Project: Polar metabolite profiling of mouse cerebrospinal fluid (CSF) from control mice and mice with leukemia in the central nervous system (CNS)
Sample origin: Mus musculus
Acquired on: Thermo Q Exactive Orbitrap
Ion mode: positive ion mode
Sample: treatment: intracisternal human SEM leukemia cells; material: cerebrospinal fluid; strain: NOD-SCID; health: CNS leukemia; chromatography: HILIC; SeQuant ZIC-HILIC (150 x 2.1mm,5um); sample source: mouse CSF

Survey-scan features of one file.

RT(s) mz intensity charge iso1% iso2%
1035 314.902 1.3e7 1 3 -
1035 548.864 1.0e7 - - -
1035 884.792 5.9e6 - - -
1035 804.756 5.7e6 - - -
1035 826.737 4.0e6 - - -
1036 234.917 1.8e8 - - -
1036 168.946 7.2e7 1 1 -
1036 446.845 4.5e7 1 5 3
1036 318.899 4.0e7 1 4 2
1036 424.863 2.8e7 1 6 3
1036 552.809 2.5e7 1 7 -
1036 486.863 1.7e7 1 7 -
1036 570.845 1.6e7 1 8 4
1036 464.882 1.3e7 1 7 4
1036 252.928 1.1e7 - - -
1036 636.791 1.0e7 1 8 5
1036 526.882 9.3e6 - - -
1036 782.773 6.2e6 1 12 -
1038 340.881 9.4e7 1 4 2
1038 296.917 1.5e7 - - -
1038 508.845 1.5e7 - - -
1038 530.828 1.2e7 - - -
1038 676.809 1.1e7 1 11 5
1038 592.801 1.1e7 1 8 9
1038 632.846 1.0e7 1 10 6
1038 380.899 9.9e6 - - -
1038 698.791 9.3e6 - - -
1038 738.810 8.1e6 1 13 4
1038 822.792 8.0e6 1 16 4
1038 800.810 7.0e6 1 12 -
1038 358.892 6.6e6 1 5 -
1038 906.774 6.1e6 1 18 -
1038 764.736 5.2e6 - - -
1038 128.958 4.5e6 - - -
1038 698.764 4.0e6 - - -
1038 610.863 3.5e6 1 9 -
1038 864.782 3.1e6 - - -
1040 486.838 2.7e7 1 6 -
1040 592.827 1.3e7 1 9 5
1040 658.773 1.1e7 1 8 -
1040 614.809 1.1e7 1 9 -
1040 420.866 7.6e6 - - -
1040 720.773 6.1e6 1 9 -
1040 760.791 5.2e6 1 15 5
1040 354.894 5.0e6 - - -
1040 844.773 4.0e6 - - -
1040 742.755 3.5e6 1 13 -
1040 928.756 3.2e6 1 14 -
1041 128.957 4.2e6 - - -
1043 235.921 4.1e6 - - -
1043 144.063 3.6e6 - - -
1044 716.828 8.8e6 1 11 -
1044 128.949 4.8e6 - - -
1044 694.846 3.9e6 - - -
1044 104.070 3.5e6 - - -
1049 122.081 9.0e7 1 0 1
1049 123.084 4.0e6 - - -
1052 128.949 4.1e6 - - -
1060 356.855 7.5e6 1 5 9
1060 104.070 3.4e6 - - -
1060 146.925 3.2e6 - - -
1062 396.847 5.5e6 - - -
1062 462.819 3.7e6 1 7 -
1063 334.873 3.9e6 - - -
1065 250.891 1.8e7 1 2 9
1065 290.883 1.4e7 - - -
1065 184.920 7.0e6 - - -
1067 144.927 4.7e7 1 1 1
1071 74.096 1.2e7 - - -
1073 160.901 3.7e6 - - -
1079 74.096 1.3e7 - - -
1081 118.086 4.4e6 - - -
1081 115.123 3.4e6 - - -
1089 118.086 4.3e6 - - -
1092 74.096 1.2e7 - - -
1097 115.123 3.9e6 - - -
1101 74.096 1.2e7 - - -
1109 74.096 1.1e7 - - -
1112 74.096 1.2e7 - - -
1125 115.123 4.1e6 - - -
1128 128.953 4.2e6 - - -
1138 118.086 4.9e6 - - -
1140 115.123 4.4e6 - - -
1150 74.096 1.3e7 - - -
1150 118.086 4.6e6 - - -
1150 115.123 4.4e6 - - -
1156 74.096 1.3e7 - - -
1187 74.096 1.4e7 - - -
1187 118.086 4.8e6 - - -
1187 115.123 4.6e6 - - -
1192 74.096 1.4e7 - - -
1210 74.096 1.3e7 - - -
1210 118.086 5.0e6 - - -
1216 115.123 4.6e6 - - -
1231 74.096 1.4e7 - - -
1231 115.123 5.0e6 - - -
1251 118.086 4.3e6 - - -
1252 115.123 4.2e6 - - -
